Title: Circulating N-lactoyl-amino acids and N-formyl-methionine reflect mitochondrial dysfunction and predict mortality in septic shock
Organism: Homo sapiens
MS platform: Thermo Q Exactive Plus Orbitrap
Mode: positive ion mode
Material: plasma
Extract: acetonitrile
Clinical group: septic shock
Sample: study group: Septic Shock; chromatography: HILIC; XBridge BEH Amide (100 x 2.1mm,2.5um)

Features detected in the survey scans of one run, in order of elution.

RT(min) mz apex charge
3.53 171.088 2.0e5 -
3.53 377.145 1.9e5 -
3.53 79.228 1.8e5 -
3.53 120.011 1.7e5 -
3.53 79.450 1.4e5 -
3.53 583.324 1.3e5 -
3.53 174.113 1.3e5 -
3.53 323.196 1.2e5 -
3.53 142.123 1.2e5 -
3.53 143.082 1.1e5 -
3.53 200.092 1.1e5 -
3.53 181.044 1.0e5 -
3.55 150.113 1.0e6 1
3.55 603.293 5.3e5 1
3.55 621.303 3.6e5 1
3.55 638.330 1.4e5 -
3.55 102.128 1.3e5 -
3.55 599.319 9.8e4 -
3.57 126.066 9.7e5 -
3.57 258.170 9.5e5 1
3.57 154.072 6.8e5 -
3.57 133.032 6.1e5 -
3.57 91.054 5.2e5 -
3.57 207.049 3.1e5 -
3.57 285.027 2.9e5 -
3.57 581.309 1.4e5 -
3.57 182.053 1.2e5 -
3.57 103.021 1.1e5 -
3.57 583.255 9.9e4 -
3.57 115.021 9.6e4 -
3.57 146.118 8.2e4 -
3.57 185.030 7.2e4 -
3.59 112.051 1.2e6 1
3.59 298.115 5.0e5 1
3.59 579.293 3.1e5 -
3.59 222.149 3.0e5 -
3.59 206.045 2.6e5 -
3.59 485.268 2.5e5 -
3.59 244.093 2.2e5 -
3.59 148.076 1.8e5 -
3.59 597.303 1.8e5 -
3.59 158.118 1.5e5 -
3.59 99.044 1.4e5 -
3.59 374.254 9.2e4 -
3.59 234.041 8.8e4 -
3.59 81.034 8.8e4 -
3.59 337.274 7.6e4 -
3.61 416.191 1.3e6 -
3.61 192.105 1.3e6 1
3.61 182.067 1.0e6 -
3.61 483.234 7.2e5 1
3.61 192.069 4.9e5 1
3.61 363.144 3.6e5 1
3.61 147.065 2.4e5 -
3.61 169.134 1.9e5 -
3.61 150.058 1.9e5 -
3.61 307.202 1.9e5 -
3.61 381.154 1.3e5 -
3.61 174.087 1.2e5 -
3.61 402.285 1.2e5 -
3.61 104.053 9.6e4 -
3.63 336.053 1.5e6 -
3.63 424.160 1.3e6 1
3.63 144.066 5.5e5 -
3.63 184.118 4.9e5 -
3.63 321.181 4.3e5 -
3.63 185.096 2.5e5 -
3.63 228.123 2.2e5 -
3.63 492.117 2.1e5 -
3.63 288.092 1.9e5 -
3.63 197.129 1.8e5 -
3.63 397.044 1.7e5 -
3.63 79.450 1.7e5 -
3.63 149.081 1.6e5 -
3.63 215.103 1.5e5 -
3.63 119.070 1.4e5 -
3.63 131.070 1.3e5 -
3.63 175.077 1.3e5 -
3.63 344.134 1.2e5 -
3.63 158.081 1.1e5 -
3.63 75.044 1.1e5 -
3.63 418.553 1.1e5 -
3.63 111.044 1.1e5 -
3.63 83.049 1.1e5 -
3.63 127.075 9.9e4 -
3.63 142.061 9.7e4 -
3.63 79.672 9.3e4 -
3.63 101.060 8.9e4 -
3.63 78.784 8.4e4 -
3.63 189.073 8.1e4 -
3.63 231.102 7.9e4 -
3.63 311.549 7.7e4 -
3.63 235.044 7.7e4 -
3.65 597.365 1.1e6 1
3.65 226.107 8.8e5 -
3.65 301.139 6.0e5 1
3.65 458.348 5.0e5 -
3.65 225.123 4.8e5 -
3.65 254.103 3.7e5 -
3.65 463.171 3.4e5 -
3.65 369.129 3.1e5 -
3.65 412.160 3.1e5 -
3.65 495.062 2.6e5 -
3.65 478.198 1.7e5 -
3.65 141.999 1.7e5 -
3.65 219.076 1.7e5 -
3.65 354.176 1.4e5 -
3.65 171.080 1.4e5 -
3.65 129.055 1.2e5 -
3.65 872.077 1.1e5 -
3.65 107.049 1.1e5 -
3.65 334.092 1.0e5 -
3.65 656.069 1.0e5 -
3.65 389.123 9.4e4 -
3.65 723.052 8.5e4 -
3.65 392.050 8.5e4 -
3.67 136.076 7.2e5 -
3.67 157.072 6.7e5 -
3.67 420.165 4.9e5 -
3.67 653.354 3.7e5 1
3.67 344.041 2.4e5 -
3.67 344.243 2.2e5 -
3.67 232.044 1.8e5 -
3.67 244.131 1.8e5 -
3.67 874.074 1.3e5 1
3.67 464.192 1.2e5 -
3.67 97.065 9.0e4 -
3.67 262.130 8.8e4 -
3.69 266.116 1.5e6 -
3.69 342.044 9.8e5 -
3.69 179.041 8.9e5 -
3.69 497.060 8.2e5 -
3.69 285.047 7.4e5 -
3.69 83.060 7.3e5 -
3.69 171.076 6.3e5 -
3.69 442.060 6.3e5 -
3.69 707.076 6.2e5 -
3.69 395.047 5.3e5 -
3.69 101.071 5.1e5 -
3.69 150.055 5.0e5 -
3.69 389.056 4.5e5 -
3.69 554.057 4.2e5 1
3.69 364.161 4.0e5 -
3.69 721.055 4.0e5 -
3.69 92.057 3.8e5 -
3.69 301.060 3.2e5 -
3.69 550.062 2.9e5 -
3.69 181.038 2.8e5 -
3.69 412.306 2.4e5 -
3.69 605.062 2.3e5 -
3.69 148.043 2.0e5 -
3.69 137.079 1.9e5 -
3.69 445.054 1.9e5 -
3.69 220.097 1.8e5 -
3.69 378.177 1.6e5 -
3.69 414.300 1.5e5 -
3.69 609.056 1.5e5 -
3.69 230.046 1.4e5 -
3.69 134.060 1.4e5 -
3.69 292.158 1.3e5 -
3.69 341.044 1.1e5 -
3.69 871.078 1.0e5 -
3.69 664.058 1.0e5 -
3.69 337.051 8.7e4 -
3.69 319.165 8.0e4 -
3.69 93.065 7.8e4 -
3.71 444.057 1.6e6 -
3.71 448.051 1.3e6 -
3.71 499.056 1.1e6 -
3.71 393.050 1.0e6 -
3.71 391.053 9.7e5 -
3.71 177.044 9.2e5 -
3.71 501.054 8.6e5 -
3.71 88.087 6.7e5 -
3.71 302.123 6.5e5 -
3.71 118.123 5.6e5 -
3.71 103.050 5.3e5 -
3.71 552.060 5.2e5 -
3.71 287.044 4.8e5 -
3.71 283.050 4.7e5 -
3.71 450.048 4.6e5 -
3.71 503.051 4.2e5 -
3.71 219.113 4.2e5 -
3.71 553.059 3.7e5 -
3.71 551.062 3.0e5 -
3.71 301.119 2.9e5 -
3.71 79.228 2.6e5 -
3.71 319.129 2.3e5 -
3.71 607.059 2.2e5 -
3.71 79.006 2.1e5 -
3.71 339.048 2.1e5 -
3.71 658.066 1.9e5 -
3.71 289.041 1.9e5 -
3.71 660.063 1.9e5 -
3.71 124.039 1.9e5 -
3.71 505.048 1.6e5 -
3.71 113.107 1.6e5 -
3.71 302.103 1.6e5 -
3.71 873.075 1.3e5 -
3.71 98.060 1.3e5 -
